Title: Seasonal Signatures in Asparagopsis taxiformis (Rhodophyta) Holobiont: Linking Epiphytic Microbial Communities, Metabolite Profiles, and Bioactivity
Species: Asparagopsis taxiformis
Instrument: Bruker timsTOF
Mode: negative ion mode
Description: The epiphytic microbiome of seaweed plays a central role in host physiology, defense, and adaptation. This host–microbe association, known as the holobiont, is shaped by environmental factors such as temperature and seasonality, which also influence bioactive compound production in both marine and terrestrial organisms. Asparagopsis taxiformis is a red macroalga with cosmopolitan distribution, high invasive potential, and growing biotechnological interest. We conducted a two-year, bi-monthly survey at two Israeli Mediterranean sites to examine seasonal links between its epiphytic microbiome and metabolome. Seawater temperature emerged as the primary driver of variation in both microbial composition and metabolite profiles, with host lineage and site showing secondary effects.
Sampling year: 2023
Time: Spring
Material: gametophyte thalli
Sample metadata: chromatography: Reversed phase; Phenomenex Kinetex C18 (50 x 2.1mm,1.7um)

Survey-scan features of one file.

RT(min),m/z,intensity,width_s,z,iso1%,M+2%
0.57,222.9287,1.3e4,9,-,-,-
0.57,194.9558,1.1e4,9,-,-,-
0.57,493.0760,9.6e3,9,-,-,-
0.57,334.9703,7.3e3,11,-,-,-
0.57,575.0788,6.0e3,7,-,-,-
0.57,318.9936,5.9e3,7,-,-,-
0.57,515.0662,5.2e3,7,-,-,-
0.57,320.9093,5.0e3,7,-,-,-
0.57,222.9595,5.0e3,7,-,-,-
0.57,101.0244,4.9e3,13,-,-,-
0.57,156.8880,4.3e3,13,-,-,-
0.57,120.9096,4.2e3,11,-,-,-
0.57,118.9115,4.1e3,7,-,-,-
0.57,364.9410,3.7e3,7,-,-,-
0.61,201.0255,3.3e5,13,1,17,13
0.61,359.0148,4.2e4,10,1,24,15
0.61,343.0373,2.6e4,11,1,34,33
0.61,159.0149,2.5e4,9,1,15,16
0.61,187.0099,1.3e4,12,1,15,21
0.61,411.0820,1.1e4,9,-,-,-
0.61,351.0613,9.2e3,9,-,-,-
0.61,433.0637,7.8e3,9,-,-,-
0.61,150.9478,6.2e3,7,-,-,-
0.61,275.0750,5.2e3,7,-,-,-
0.61,241.0182,5.1e3,7,-,-,-
0.61,344.9991,4.9e3,8,-,-,-
0.61,441.0181,4.5e3,7,-,-,-
0.61,256.9955,4.0e3,7,-,-,-
0.61,509.0493,3.8e3,9,-,-,-
0.61,501.0269,3.5e3,8,-,-,-
0.61,236.9927,3.3e3,8,-,-,-
0.64,217.0031,3.7e5,14,1,7,1
0.64,174.9925,5.8e4,14,1,5,-
0.64,374.9923,2.3e4,11,-,-,-
0.64,202.9875,1.8e4,11,-,-,-
0.64,157.0356,1.7e4,15,1,19,17
0.64,317.0042,1.5e4,10,1,21,-
0.64,132.9817,8.7e3,10,-,-,-
0.64,301.0268,8.5e3,9,-,-,-
0.64,332.9819,8.5e3,11,-,-,-
